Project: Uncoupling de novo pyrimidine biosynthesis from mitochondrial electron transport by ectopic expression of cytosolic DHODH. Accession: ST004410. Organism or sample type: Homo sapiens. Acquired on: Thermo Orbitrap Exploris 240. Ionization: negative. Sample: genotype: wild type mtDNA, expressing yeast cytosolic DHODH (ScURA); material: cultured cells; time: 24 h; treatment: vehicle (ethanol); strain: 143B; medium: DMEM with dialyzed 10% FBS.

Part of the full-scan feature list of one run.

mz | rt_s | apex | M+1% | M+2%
156.946 | 889 | 3.7e5 | - | -
304.870 | 889 | 3.3e5 | - | -
161.958 | 889 | 1.9e5 | - | -
410.833 | 889 | 1.8e5 | - | -
462.797 | 889 | 1.7e5 | - | -
387.820 | 889 | 1.2e5 | - | -
194.908 | 890 | 8.5e5 | - | -
504.756 | 890 | 6.0e5 | - | -
570.728 | 890 | 5.7e5 | - | -
440.802 | 890 | 4.6e5 | - | -
532.772 | 890 | 3.8e5 | - | -
466.761 | 890 | 2.8e5 | - | -
490.780 | 890 | 2.7e5 | - | -
426.807 | 890 | 2.5e5 | - | -
572.726 | 890 | 2.4e5 | - | -
238.898 | 890 | 2.2e5 | - | -
654.710 | 890 | 1.7e5 | - | -
196.906 | 890 | 1.4e5 | - | -
328.850 | 891 | 1.0e6 | - | -
384.815 | 891 | 5.3e5 | - | -
610.720 | 891 | 3.0e5 | - | -
300.872 | 891 | 2.7e5 | - | -
396.825 | 891 | 2.5e5 | - | -
798.630 | 891 | 2.4e5 | - | -
172.926 | 891 | 2.3e5 | - | -
501.772 | 891 | 2.0e5 | - | -
670.684 | 891 | 2.0e5 | - | -
327.855 | 891 | 1.9e5 | - | -
356.832 | 891 | 1.5e5 | - | -
213.186 | 891 | 1.2e5 | - | -
464.763 | 892 | 1.1e6 | - | -
344.823 | 892 | 6.9e5 | - | -
118.958 | 892 | 6.3e5 | - | -
278.852 | 892 | 5.9e5 | - | -
61.000 | 892 | 5.8e5 | - | -
400.789 | 892 | 4.3e5 | - | -
252.905 | 892 | 3.2e5 | - | -
184.929 | 892 | 3.1e5 | - | -
548.746 | 892 | 2.8e5 | - | -
141.974 | 892 | 2.7e5 | - | -
626.694 | 892 | 2.0e5 | - | -
442.781 | 892 | 1.9e5 | - | -
412.799 | 892 | 1.6e5 | - | -
404.825 | 892 | 1.5e5 | - | -
344.829 | 892 | 1.5e5 | - | -
154.915 | 893 | 1.2e6 | - | -
198.905 | 893 | 1.2e6 | - | -
398.791 | 893 | 9.8e5 | - | -
450.787 | 893 | 4.6e5 | - | -
360.797 | 893 | 3.5e5 | - | -
520.730 | 893 | 3.0e5 | - | -
564.720 | 893 | 3.0e5 | - | -
216.916 | 893 | 3.0e5 | - | -
692.666 | 893 | 2.9e5 | - | -
250.869 | 893 | 2.3e5 | - | -
482.735 | 893 | 2.1e5 | - | -
360.835 | 893 | 1.9e5 | - | -
678.690 | 893 | 1.5e5 | - | -
458.755 | 893 | 1.4e5 | - | -
358.799 | 894 | 1.0e6 | - | -
238.859 | 894 | 5.5e5 | - | -
274.887 | 894 | 5.3e5 | - | -
320.844 | 894 | 3.9e5 | - | -
234.895 | 894 | 3.4e5 | - | -
74.968 | 894 | 3.2e5 | - | -
290.861 | 894 | 2.9e5 | - | -
430.993 | 894 | 2.1e5 | - | -
200.903 | 894 | 2.0e5 | - | -
213.150 | 894 | 1.6e5 | - | -
420.799 | 894 | 1.6e5 | - | -
105.056 | 894 | 9.6e4 | - | -
292.828 | 895 | 5.8e5 | - | -
480.737 | 895 | 5.0e5 | - | -
414.765 | 895 | 2.9e5 | - | -
336.818 | 895 | 2.7e5 | - | -
202.940 | 895 | 2.2e5 | - | -
631.697 | 895 | 1.8e5 | - | -
102.056 | 895 | 1.5e5 | - | -
117.963 | 895 | 1.3e5 | - | -
97.984 | 896 | 4.9e5 | - | -
586.702 | 896 | 3.3e5 | - | -
162.948 | 896 | 3.2e5 | - | -
588.700 | 896 | 1.9e5 | - | -
623.710 | 896 | 1.5e5 | - | -
294.826 | 896 | 1.5e5 | - | -
642.668 | 897 | 1.7e5 | - | -
602.676 | 897 | 1.6e5 | - | -
269.249 | 898 | 2.1e5 | - | -
457.776 | 898 | 1.2e5 | - | -
212.913 | 899 | 1.0e6 | - | -
517.746 | 899 | 1.2e5 | - | -
84.009 | 900 | 2.4e5 | - | -
615.723 | 900 | 1.9e5 | - | -
478.771 | 900 | 1.3e5 | - | -
60.995 | 901 | 6.8e5 | - | -
456.776 | 901 | 2.7e5 | - | -
643.706 | 901 | 1.3e5 | - | -
121.029 | 901 | 1.0e5 | - | -
63.809 | 901 | 1.1e5 | - | -
270.216 | 902 | 1.5e5 | - | -
660.718 | 903 | 2.4e5 | - | -
285.271 | 903 | 2.1e5 | - | -
71.014 | 903 | 1.4e5 | - | -
607.737 | 903 | 1.4e5 | - | -
519.766 | 904 | 2.3e5 | - | -
625.731 | 904 | 2.0e5 | - | -
410.987 | 904 | 1.6e5 | - | -
312.876 | 904 | 1.1e5 | - | -
599.750 | 905 | 1.3e5 | - | -
185.112 | 905 | 9.6e4 | - | -
511.779 | 906 | 2.5e5 | - | -
578.772 | 906 | 2.3e5 | - | -
568.761 | 906 | 2.3e5 | - | -
371.846 | 906 | 1.6e5 | - | -
271.228 | 906 | 1.6e5 | - | -
131.071 | 906 | 1.2e5 | - | -
644.744 | 907 | 3.2e5 | - | -
117.019 | 907 | 2.2e5 | - | -
87.045 | 907 | 2.0e5 | - | -
60.969 | 907 | 1.6e5 | - | -
502.789 | 907 | 1.5e5 | - | -
143.108 | 907 | 1.4e5 | - | -
424.828 | 908 | 3.5e5 | - | -
766.682 | 908 | 1.5e5 | - | -
674.726 | 908 | 1.4e5 | - | -
617.744 | 908 | 1.4e5 | - | -
619.744 | 908 | 1.3e5 | - | -
363.859 | 909 | 3.6e5 | - | -
590.743 | 909 | 2.3e5 | - | -
750.709 | 909 | 2.2e5 | - | -
417.824 | 909 | 2.0e5 | - | -
697.727 | 909 | 1.6e5 | - | -
115.076 | 909 | 1.4e5 | - | -
476.792 | 909 | 1.3e5 | - | -
442.823 | 910 | 4.0e5 | - | -
89.024 | 910 | 3.7e5 | - | -
409.837 | 910 | 3.0e5 | - | -
503.792 | 910 | 2.5e5 | - | -
709.736 | 910 | 1.8e5 | - | -
583.775 | 910 | 1.4e5 | - | -
456.834 | 911 | 6.0e5 | - | -
450.810 | 911 | 3.2e5 | - | -
235.122 | 911 | 1.5e5 | - | -
166.994 | 911 | 1.3e5 | - | -
355.872 | 912 | 5.5e5 | - | -
375.868 | 912 | 5.3e5 | - | -
840.699 | 912 | 2.4e5 | - | -
856.673 | 912 | 2.1e5 | - | -
529.774 | 912 | 2.1e5 | - | -
715.721 | 912 | 1.9e5 | - | -
342.882 | 912 | 1.9e5 | - | -
468.805 | 912 | 1.1e5 | - | -
416.841 | 913 | 1.3e6 | - | -
522.806 | 913 | 4.1e5 | - | -
628.770 | 913 | 4.0e5 | - | -
613.779 | 913 | 2.8e5 | - | -
562.799 | 913 | 2.8e5 | - | -
575.788 | 913 | 2.6e5 | - | -
202.953 | 913 | 1.4e5 | - | -
640.780 | 913 | 1.2e5 | - | -
166.957 | 914 | 6.9e5 | - | -
620.783 | 914 | 2.2e5 | - | -
128.997 | 914 | 2.0e5 | - | -
546.824 | 914 | 1.9e5 | - | -
682.735 | 914 | 1.8e5 | - | -
499.828 | 914 | 1.4e5 | - | -
643.761 | 914 | 1.3e5 | - | -
199.000 | 914 | 1.3e5 | - | -
185.112 | 914 | 7.6e4 | - | -
268.924 | 915 | 7.4e5 | - | -
408.854 | 915 | 7.3e5 | - | -
367.881 | 915 | 5.7e5 | - | -
462.819 | 915 | 3.8e5 | - | -
506.832 | 915 | 3.7e5 | - | -
574.769 | 915 | 3.3e5 | - | -
609.756 | 915 | 2.7e5 | - | -
383.855 | 915 | 2.5e5 | - | -
389.841 | 915 | 2.5e5 | - | -
601.770 | 915 | 2.4e5 | - | -
734.735 | 915 | 2.1e5 | - | -
102.056 | 915 | 1.9e5 | - | -
619.765 | 915 | 1.8e5 | - | -
707.735 | 915 | 1.7e5 | - | -
648.767 | 915 | 1.6e5 | - | -
334.896 | 916 | 1.5e6 | - | -
60.986 | 916 | 5.0e5 | - | -
373.867 | 916 | 3.9e5 | - | -
593.783 | 916 | 2.8e5 | - | -
689.739 | 916 | 1.6e5 | - | -
567.801 | 916 | 1.3e5 | - | -
400.867 | 917 | 1.3e6 | - | -
312.914 | 917 | 3.8e5 | - | -
479.831 | 917 | 3.8e5 | - | -
430.849 | 917 | 3.5e5 | - | -
495.805 | 917 | 3.4e5 | - | -
612.796 | 917 | 3.3e5 | - | -
381.854 | 917 | 3.2e5 | - | -
646.765 | 917 | 3.2e5 | - | -
662.739 | 917 | 2.7e5 | - | -
636.757 | 917 | 2.3e5 | - | -
566.782 | 917 | 2.2e5 | - | -
515.802 | 917 | 1.6e5 | - | -
608.773 | 917 | 1.5e5 | - | -
673.729 | 917 | 1.5e5 | - | -
294.904 | 917 | 7.9e5 | - | -
454.832 | 917 | 4.6e5 | - | -
654.752 | 917 | 2.5e5 | - | -
622.764 | 917 | 1.4e5 | - | -
102.064 | 917 | 1.4e5 | - | -
440.860 | 918 | 5.8e5 | - | -
347.885 | 918 | 5.4e5 | - | -
638.778 | 918 | 2.0e5 | - | -
89.043 | 918 | 1.6e5 | - | -
487.818 | 919 | 4.4e5 | - | -
393.863 | 919 | 3.9e5 | - | -
426.849 | 919 | 3.8e5 | - | -
472.827 | 919 | 2.6e5 | - | -
533.796 | 919 | 2.2e5 | - | -
364.877 | 920 | 5.0e5 | - | -
576.770 | 920 | 1.6e5 | - | -
105.056 | 920 | 1.3e5 | - | -
82.030 | 920 | 1.3e5 | - | -
768.703 | 920 | 1.2e5 | - | -
340.881 | 921 | 4.1e5 | - | -
470.841 | 921 | 4.0e5 | - | -
320.886 | 921 | 2.4e5 | - | -
143.071 | 921 | 2.2e5 | - | -
399.848 | 921 | 2.0e5 | - | -
642.778 | 921 | 1.8e5 | - | -
698.728 | 921 | 1.4e5 | - | -
434.836 | 922 | 5.0e5 | - | -
94.990 | 922 | 2.4e5 | - | -
480.814 | 922 | 2.4e5 | - | -
558.795 | 922 | 2.3e5 | - | -
639.761 | 922 | 2.1e5 | - | -
585.796 | 922 | 1.9e5 | - | -
525.809 | 922 | 1.7e5 | - | -
115.076 | 922 | 1.5e5 | - | -
536.813 | 923 | 3.7e5 | - | -
658.752 | 923 | 3.1e5 | - | -
460.818 | 923 | 2.7e5 | - | -
507.815 | 923 | 2.5e5 | - | -
521.787 | 923 | 2.4e5 | - | -
165.041 | 923 | 1.8e5 | - | -
366.862 | 923 | 1.5e5 | - | -
627.751 | 923 | 1.5e5 | - | -
401.850 | 924 | 5.8e5 | - | -
486.815 | 924 | 3.9e5 | - | -
680.733 | 924 | 3.2e5 | - | -
446.845 | 924 | 2.8e5 | - | -
116.929 | 924 | 2.7e5 | - | -
621.766 | 924 | 1.8e5 | - | -
213.186 | 924 | 1.5e5 | - | -
696.707 | 924 | 1.5e5 | - | -
541.783 | 925 | 2.0e5 | - | -
156.952 | 925 | 1.2e5 | - | -
324.885 | 926 | 3.2e5 | - | -
331.000 | 926 | 1.6e5 | - | -
715.720 | 926 | 1.5e5 | - | -
185.155 | 926 | 1.4e5 | - | -
60.009 | 927 | 1.2e6 | - | -
407.835 | 927 | 3.2e5 | - | -
452.831 | 927 | 2.2e5 | - | -
184.961 | 927 | 2.1e5 | - | -
255.224 | 927 | 2.0e5 | - | -
423.809 | 927 | 1.8e5 | - | -
467.821 | 927 | 1.5e5 | - | -
404.869 | 927 | 1.5e5 | - | -
500.823 | 927 | 1.2e5 | - | -
342.895 | 928 | 2.9e5 | - | -
427.832 | 928 | 2.9e5 | - | -
298.906 | 928 | 2.6e5 | - | -
513.800 | 929 | 3.0e5 | - | -
193.108 | 929 | 1.1e5 | - | -
89.024 | 930 | 4.3e5 | - | -
354.853 | 930 | 1.9e5 | - | -
374.850 | 930 | 1.6e5 | - | -
165.041 | 931 | 2.1e5 | - | -
486.799 | 931 | 1.9e5 | - | -
446.823 | 932 | 3.5e5 | - | -
494.787 | 932 | 1.8e5 | - | -
220.887 | 932 | 1.6e5 | - | -
417.824 | 932 | 1.5e5 | - | -
194.906 | 933 | 5.8e5 | - | -
396.844 | 933 | 1.6e5 | - | -
128.997 | 933 | 1.6e5 | - | -
199.000 | 933 | 1.3e5 | - | -
60.986 | 934 | 5.8e5 | - | -
552.787 | 934 | 2.9e5 | - | -
60.968 | 934 | 1.4e5 | - | -
340.858 | 935 | 2.6e5 | - | -
496.788 | 935 | 2.2e5 | - | -
540.777 | 935 | 1.4e5 | - | -
235.121 | 935 | 1.2e5 | - | -
248.887 | 935 | 9.2e4 | - | -
224.166 | 935 | 2.4e5 | - | -
468.805 | 935 | 2.3e5 | - | -
139.976 | 935 | 1.8e5 | - | -
674.750 | 935 | 1.6e5 | - | -
380.851 | 936 | 5.0e5 | - | -
346.866 | 936 | 1.8e5 | - | -
102.056 | 936 | 1.7e5 | - | -
204.913 | 937 | 4.8e5 | - | -
582.768 | 938 | 1.7e5 | - | -
502.789 | 938 | 1.5e5 | - | -
98.967 | 939 | 1.4e5 | - | -
74.025 | 940 | 2.9e5 | - | -
285.271 | 940 | 2.0e5 | - | -
131.071 | 940 | 2.0e5 | - | -
462.797 | 940 | 1.4e5 | - | -
258.913 | 941 | 8.7e5 | - | -
162.960 | 941 | 4.6e5 | - | -
326.851 | 941 | 2.7e5 | - | -
109.041 | 941 | 2.0e5 | - | -
658.776 | 941 | 1.4e5 | - | -
106.041 | 943 | 3.2e5 | - | -
476.804 | 943 | 2.3e5 | - | -
128.997 | 943 | 2.0e5 | - | -
396.825 | 943 | 1.5e5 | - | -
274.887 | 944 | 4.9e5 | - | -
71.014 | 944 | 1.7e5 | - | -
199.098 | 944 | 1.2e5 | - | -
234.895 | 945 | 2.8e5 | - | -
117.019 | 945 | 1.9e5 | - | -
89.043 | 945 | 1.8e5 | - | -
314.880 | 945 | 1.7e5 | - | -
293.176 | 945 | 1.4e5 | - | -
236.931 | 947 | 8.1e5 | - | -
212.913 | 947 | 5.2e5 | - | -
218.921 | 947 | 3.4e5 | - | -
652.768 | 947 | 2.7e5 | - | -
478.840 | 947 | 2.6e5 | - | -
255.224 | 947 | 2.1e5 | - | -
494.814 | 947 | 2.0e5 | - | -
96.009 | 947 | 1.8e5 | - | -
270.216 | 947 | 1.7e5 | - | -
94.991 | 947 | 1.7e5 | - | -
468.817 | 947 | 1.3e5 | - | -
674.750 | 947 | 1.3e5 | - | -
121.029 | 947 | 1.0e5 | - | -
454.822 | 948 | 3.1e5 | - | -
636.794 | 948 | 1.9e5 | - | -
358.869 | 948 | 1.8e5 | - | -
432.840 | 949 | 4.3e5 | - | -
438.848 | 950 | 5.3e5 | - | -
252.905 | 950 | 2.6e5 | - | -
199.000 | 950 | 1.6e5 | - | -
102.056 | 950 | 1.3e5 | - | -
416.866 | 951 | 5.6e5 | - | -
324.885 | 951 | 2.0e5 | - | -
271.228 | 951 | 2.0e5 | - | -
91.040 | 952 | 1.1e5 | - | -
630.786 | 953 | 2.8e5 | - | -
88.040 | 953 | 1.5e5 | - | -
60.999 | 954 | 4.9e5 | - | -
256.241 | 954 | 1.6e5 | - | -
63.809 | 954 | 1.2e5 | - | -
281.161 | 955 | 2.5e5 | - | -
166.994 | 955 | 1.6e5 | - | -
71.014 | 955 | 1.6e5 | - | -
410.858 | 957 | 3.4e5 | - | -
608.804 | 957 | 2.4e5 | - | -
614.812 | 958 | 3.2e5 | - | -
200.174 | 959 | 1.1e5 | - | -
78.959 | 961 | 4.5e5 | - | -
592.830 | 961 | 4.5e5 | - | -
83.025 | 962 | 3.8e5 | - | -
90.971 | 962 | 1.7e5 | - | -
213.150 | 962 | 1.7e5 | - | -
128.997 | 962 | 1.6e5 | - | -
74.992 | 962 | 8.8e4 | - | -
165.041 | 963 | 1.9e5 | - | -
156.946 | 964 | 1.5e6 | - | -
586.822 | 964 | 2.8e5 | - | -
68.996 | 964 | 2.5e5 | - | -
230.914 | 966 | 1.8e5 | - | -
790.776 | 966 | 1.5e5 | - | -
564.841 | 966 | 1.4e5 | - | -
234.936 | 966 | 2.9e5 | - | -
117.019 | 966 | 2.0e5 | - | -
185.155 | 967 | 2.0e5 | - | -
115.076 | 967 | 1.6e5 | - | -
93.001 | 967 | 1.3e5 | - | -
394.884 | 968 | 7.4e5 | - | -
176.961 | 968 | 2.6e5 | - | -
98.967 | 968 | 1.6e5 | - | -
283.191 | 969 | 1.1e5 | - | -
428.821 | 969 | 1.1e5 | - | -
768.794 | 970 | 2.5e5 | - | -
171.139 | 971 | 5.0e5 | - | -
94.993 | 971 | 2.2e5 | - | -
89.043 | 971 | 1.7e5 | - | -
63.809 | 971 | 1.0e5 | - | -
61.000 | 972 | 5.6e5 | - | -
270.869 | 972 | 1.5e5 | - | -
410.849 | 972 | 1.4e5 | - | -
106.041 | 973 | 4.3e5 | - | -
388.876 | 973 | 2.1e5 | - | -
199.098 | 973 | 1.4e5 | - | -
121.030 | 974 | 8.2e4 | - | -
